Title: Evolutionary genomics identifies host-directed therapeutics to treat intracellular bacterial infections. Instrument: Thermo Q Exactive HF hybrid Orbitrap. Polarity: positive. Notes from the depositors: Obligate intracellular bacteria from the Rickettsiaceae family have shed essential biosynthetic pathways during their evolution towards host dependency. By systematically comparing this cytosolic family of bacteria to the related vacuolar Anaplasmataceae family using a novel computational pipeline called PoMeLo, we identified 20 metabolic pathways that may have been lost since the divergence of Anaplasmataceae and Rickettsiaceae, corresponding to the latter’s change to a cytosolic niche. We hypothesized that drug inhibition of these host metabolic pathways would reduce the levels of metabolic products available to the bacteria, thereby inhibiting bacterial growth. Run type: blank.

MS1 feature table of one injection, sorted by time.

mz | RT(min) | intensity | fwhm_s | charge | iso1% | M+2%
103.9558 | 1.25 | 8.8e4 | 9 | - | - | -
81.0699 | 1.25 | 8.4e4 | 4 | - | - | -
275.9817 | 1.25 | 6.3e5 | 2 | - | - | -
187.0964 | 1.25 | 4.3e5 | 3 | - | - | -
661.4106 | 1.25 | 3.5e5 | 3 | 2 | 106 | -
204.1230 | 1.25 | 2.7e5 | 2 | - | - | -
214.0991 | 1.25 | 2.4e5 | 7 | - | - | -
282.1910 | 1.25 | 2.3e5 | 3 | - | - | -
190.1261 | 1.25 | 2.0e5 | 10 | - | - | -
410.2385 | 1.25 | 1.9e5 | 6 | - | - | -
197.1674 | 1.25 | 1.2e5 | 4 | - | - | -
296.2067 | 1.25 | 6.7e4 | 4 | - | - | -
136.0215 | 1.26 | 2.3e5 | 17 | - | - | -
381.3109 | 1.26 | 2.3e5 | 2 | - | - | -
151.0865 | 1.26 | 1.5e5 | 2 | - | - | -
514.3762 | 1.26 | 1.3e5 | 2 | 2 | 52 | -
178.1074 | 1.26 | 1.2e5 | 11 | - | - | -
536.1651 | 1.26 | 7.8e4 | 6 | - | - | -
524.3611 | 1.27 | 6.9e5 | 2 | 2 | 46 | -
468.3894 | 1.27 | 6.7e5 | 2 | - | - | -
253.1643 | 1.27 | 6.7e5 | 2 | - | - | -
258.2063 | 1.27 | 4.1e5 | 2 | - | - | -
179.1101 | 1.27 | 3.0e5 | 2 | - | - | -
235.0006 | 1.27 | 2.9e5 | 2 | - | - | -
306.1545 | 1.27 | 2.8e5 | 2 | - | - | -
620.4033 | 1.27 | 2.6e5 | 1 | - | - | -
235.1538 | 1.27 | 2.4e5 | 3 | - | - | -
340.2481 | 1.27 | 2.4e5 | 2 | - | - | -
201.1485 | 1.27 | 2.3e5 | 3 | - | - | -
455.3841 | 1.27 | 2.0e5 | 2 | - | - | -
414.2333 | 1.27 | 2.0e5 | 2 | - | - | -
129.0910 | 1.27 | 1.9e5 | 3 | - | - | -
237.9601 | 1.27 | 1.8e5 | 2 | - | - | -
252.1804 | 1.27 | 1.8e5 | 3 | - | - | -
342.2120 | 1.27 | 1.5e5 | 2 | - | - | -
507.3691 | 1.27 | 1.4e5 | 2 | - | - | -
330.2274 | 1.27 | 1.1e5 | 2 | - | - | -
214.0302 | 1.27 | 1.1e5 | 6 | - | - | -
182.1903 | 1.27 | 8.7e4 | 10 | - | - | -
220.1543 | 1.27 | 8.2e4 | 3 | - | - | -
340.2329 | 1.27 | 8.2e4 | 3 | - | - | -
217.1432 | 1.27 | 6.6e4 | 2 | - | - | -
208.1332 | 1.27 | 6.3e4 | 2 | - | - | -
235.1690 | 1.27 | 6.3e4 | 6 | - | - | -
203.1642 | 1.28 | 3.1e5 | 6 | - | - | -
683.4236 | 1.28 | 3.0e5 | 3 | 2 | 105 | -
460.2752 | 1.28 | 2.5e5 | 2 | - | - | -
342.2487 | 1.28 | 1.3e5 | 3 | - | - | -
303.1801 | 1.28 | 1.2e5 | 2 | - | - | -
207.1592 | 1.28 | 1.1e5 | 3 | - | - | -
406.2436 | 1.28 | 8.5e4 | 5 | - | - | -
170.0271 | 1.28 | 7.3e4 | 5 | - | - | -
113.0709 | 1.28 | 7.2e4 | 4 | - | - | -
168.1383 | 1.28 | 6.7e4 | 4 | - | - | -
185.0808 | 1.28 | 3.0e5 | 2 | - | - | -
269.1381 | 1.28 | 1.2e5 | 2 | - | - | -
363.2200 | 1.28 | 1.0e5 | 2 | - | - | -
330.1700 | 1.28 | 9.3e4 | 5 | - | - | -
529.3823 | 1.28 | 8.8e4 | 2 | - | - | -
196.2221 | 1.28 | 7.9e4 | 3 | - | - | -
174.1276 | 1.28 | 7.8e4 | 6 | - | - | -
213.0869 | 1.28 | 6.4e4 | 2 | - | - | -
592.3723 | 1.29 | 7.0e5 | 2 | - | - | -
176.0917 | 1.29 | 5.1e5 | 2 | - | - | -
186.1125 | 1.29 | 4.6e5 | 2 | - | - | -
512.4155 | 1.29 | 3.5e5 | 2 | - | - | -
326.2325 | 1.29 | 3.5e5 | 2 | - | - | -
240.1805 | 1.29 | 3.4e5 | 3 | - | - | -
196.1797 | 1.29 | 2.4e5 | 6 | - | - | -
146.1175 | 1.29 | 8.9e4 | 2 | - | - | -
191.1430 | 1.29 | 8.5e4 | 3 | - | - | -
466.2648 | 1.29 | 6.6e4 | 3 | - | - | -
111.0917 | 1.29 | 6.5e4 | 4 | - | - | -
188.1644 | 1.30 | 1.1e6 | 2 | - | - | -
546.3741 | 1.30 | 6.1e5 | 2 | 2 | 45 | -
180.1746 | 1.30 | 4.4e5 | 2 | - | - | -
382.2434 | 1.30 | 3.5e5 | 4 | - | - | -
208.1695 | 1.30 | 3.3e5 | 2 | - | - | -
314.2171 | 1.30 | 3.3e5 | 2 | - | - | -
209.1535 | 1.30 | 3.2e5 | 6 | - | - | -
61.0466 | 1.30 | 2.9e5 | 2 | - | - | -
249.0967 | 1.30 | 2.8e5 | 2 | - | - | -
170.1539 | 1.30 | 2.8e5 | 3 | - | - | -
163.1481 | 1.30 | 2.3e5 | 2 | - | - | -
181.1586 | 1.30 | 2.2e5 | 2 | - | - | -
224.0966 | 1.30 | 2.2e5 | 3 | - | - | -
245.1749 | 1.30 | 2.1e5 | 3 | - | - | -
61.0476 | 1.30 | 2.0e5 | 2 | - | - | -
504.3011 | 1.30 | 2.0e5 | 2 | - | - | -
266.1234 | 1.30 | 1.9e5 | 2 | - | - | -
426.2331 | 1.30 | 1.4e5 | 3 | - | - | -
330.2097 | 1.30 | 1.3e5 | 3 | - | - | -
367.2955 | 1.30 | 1.2e5 | 2 | - | - | -
197.1670 | 1.30 | 1.1e5 | 3 | - | - | -
343.2117 | 1.30 | 1.1e5 | 5 | - | - | -
422.2383 | 1.30 | 8.4e4 | 3 | - | - | -
81.0447 | 1.30 | 7.2e4 | 7 | - | - | -
200.2008 | 1.30 | 7.0e4 | 5 | - | - | -
164.1433 | 1.30 | 6.8e4 | 4 | - | - | -
179.1277 | 1.31 | 5.4e5 | 3 | - | - | -
214.1002 | 1.31 | 3.8e5 | 24 | - | - | -
248.1491 | 1.31 | 3.1e5 | 3 | - | - | -
196.1552 | 1.31 | 2.1e5 | 4 | - | - | -
565.5665 | 1.31 | 2.0e5 | 20 | - | - | -
266.1728 | 1.31 | 1.2e5 | 2 | - | - | -
214.1493 | 1.31 | 1.1e5 | 7 | - | - | -
204.1594 | 1.31 | 8.8e4 | 3 | - | - | -
247.0923 | 1.31 | 7.3e4 | 7 | - | - | -
158.0964 | 1.31 | 7.1e4 | 4 | - | - | -
214.0848 | 1.31 | 6.5e5 | 4 | - | - | -
636.3986 | 1.31 | 4.8e5 | 2 | - | - | -
134.0633 | 1.31 | 4.2e5 | 3 | - | - | -
200.1280 | 1.31 | 3.4e5 | 4 | - | - | -
705.4364 | 1.31 | 2.4e5 | 3 | 2 | 69 | -
558.4025 | 1.31 | 1.0e5 | 2 | - | - | -
187.1327 | 1.32 | 7.8e5 | 3 | - | - | -
306.1909 | 1.32 | 3.5e5 | 3 | - | - | -
568.3870 | 1.32 | 3.5e5 | 2 | 2 | 44 | -
77.0390 | 1.32 | 2.4e5 | 7 | - | - | -
398.2383 | 1.32 | 1.7e5 | 5 | - | - | -
214.0739 | 1.32 | 1.5e5 | 8 | - | - | -
728.4454 | 1.32 | 1.4e5 | 3 | - | - | -
353.2795 | 1.32 | 1.3e5 | 2 | - | - | -
265.1644 | 1.32 | 1.3e5 | 4 | - | - | -
83.0603 | 1.33 | 1.0e6 | 2 | - | - | -
631.3925 | 1.33 | 9.7e5 | 2 | 2 | 62 | -
117.1022 | 1.33 | 4.8e5 | 3 | - | - | -
312.2165 | 1.33 | 2.6e5 | 2 | - | - | -
680.4251 | 1.33 | 2.1e5 | 2 | - | - | -
103.0866 | 1.33 | 1.5e5 | 3 | - | - | -
214.1052 | 1.33 | 1.3e5 | 5 | - | - | -
142.0040 | 1.33 | 9.4e4 | 6 | - | - | -
110.0601 | 1.33 | 6.6e4 | 7 | - | - | -
190.1073 | 1.33 | 6.5e4 | 2 | - | - | -
681.4944 | 1.33 | 1.1e6 | 2 | 2 | 78 | -
395.2514 | 1.33 | 3.3e5 | 2 | - | - | -
590.4000 | 1.33 | 2.5e5 | 2 | 2 | 81 | -
136.1121 | 1.33 | 7.3e4 | 7 | - | - | -
102.0549 | 1.33 | 6.7e4 | 5 | - | - | -
162.0760 | 1.34 | 1.1e6 | 3 | - | - | -
667.4786 | 1.34 | 1.1e6 | 2 | 2 | 81 | -
703.5077 | 1.34 | 7.3e5 | 2 | 2 | 97 | -
653.4055 | 1.34 | 6.2e5 | 2 | 2 | 72 | -
74.0600 | 1.34 | 4.5e5 | 3 | - | - | -
227.1753 | 1.34 | 2.9e5 | 2 | - | - | -
94.0652 | 1.34 | 2.7e5 | 3 | - | - | -
288.2532 | 1.34 | 1.6e5 | 3 | - | - | -
197.1672 | 1.34 | 1.4e5 | 2 | - | - | -
182.0304 | 1.34 | 1.4e5 | 2 | - | - | -
689.4917 | 1.35 | 1.1e6 | 2 | 2 | 69 | -
725.5208 | 1.35 | 8.5e5 | 2 | 2 | 69 | -
284.2066 | 1.35 | 8.3e5 | 2 | - | - | -
267.1801 | 1.35 | 7.8e5 | 2 | - | - | -
450.2696 | 1.35 | 7.8e5 | 2 | - | - | -
711.5051 | 1.35 | 7.7e5 | 2 | 2 | 90 | -
601.3746 | 1.35 | 7.7e5 | 2 | 2 | 76 | -
213.1483 | 1.35 | 6.3e5 | 4 | - | - | -
172.0967 | 1.35 | 5.9e5 | 2 | - | - | -
747.5337 | 1.35 | 5.7e5 | 2 | - | - | -
675.4183 | 1.35 | 5.2e5 | 2 | - | - | -
206.1022 | 1.35 | 5.0e5 | 3 | - | - | -
231.1589 | 1.35 | 4.9e5 | 3 | - | - | -
233.1747 | 1.35 | 3.6e5 | 2 | - | - | -
221.1382 | 1.35 | 3.2e5 | 3 | - | - | -
111.0553 | 1.35 | 2.6e5 | 4 | - | - | -
318.1910 | 1.35 | 1.8e5 | 2 | - | - | -
145.0971 | 1.35 | 1.5e5 | 2 | - | - | -
257.2222 | 1.36 | 7.0e5 | 1 | - | - | -
97.0647 | 1.36 | 7.0e5 | 2 | - | - | -
115.0753 | 1.36 | 5.9e5 | 3 | - | - | -
575.3785 | 1.36 | 5.5e5 | 2 | - | - | -
185.1171 | 1.36 | 4.4e5 | 2 | - | - | -
461.2906 | 1.36 | 4.2e5 | 2 | - | - | -
174.1488 | 1.36 | 4.1e5 | 2 | - | - | -
227.1275 | 1.36 | 3.7e5 | 2 | - | - | -
320.1702 | 1.36 | 3.3e5 | 2 | - | - | -
364.1963 | 1.36 | 3.1e5 | 3 | - | - | -
156.1383 | 1.36 | 3.1e5 | 3 | - | - | -
306.1545 | 1.36 | 2.9e5 | 2 | - | - | -
769.5515 | 1.36 | 2.5e5 | 4 | - | - | -
352.1966 | 1.36 | 2.5e5 | 2 | - | - | -
539.3844 | 1.36 | 2.5e5 | 2 | - | - | -
350.2174 | 1.36 | 2.5e5 | 2 | - | - | -
422.2382 | 1.36 | 2.4e5 | 2 | - | - | -
348.2014 | 1.36 | 2.4e5 | 2 | - | - | -
241.1434 | 1.36 | 2.3e5 | 3 | - | - | -
262.1647 | 1.36 | 2.2e5 | 2 | - | - | -
394.2071 | 1.36 | 2.1e5 | 3 | - | - | -
378.2120 | 1.36 | 2.1e5 | 2 | - | - | -
228.1594 | 1.36 | 1.9e5 | 4 | - | - | -
99.0440 | 1.36 | 1.7e5 | 2 | - | - | -
203.1275 | 1.36 | 1.6e5 | 2 | - | - | -
271.1545 | 1.36 | 1.6e5 | 6 | - | - | -
187.1439 | 1.36 | 1.5e5 | 2 | - | - | -
376.1962 | 1.36 | 1.2e5 | 3 | - | - | -
165.1121 | 1.36 | 1.1e6 | 2 | - | - | -
153.1273 | 1.36 | 9.3e5 | 2 | - | - | -
135.1168 | 1.36 | 9.3e5 | 2 | - | - | -
141.0709 | 1.36 | 9.2e5 | 2 | - | - | -
202.1437 | 1.36 | 7.9e5 | 2 | - | - | -
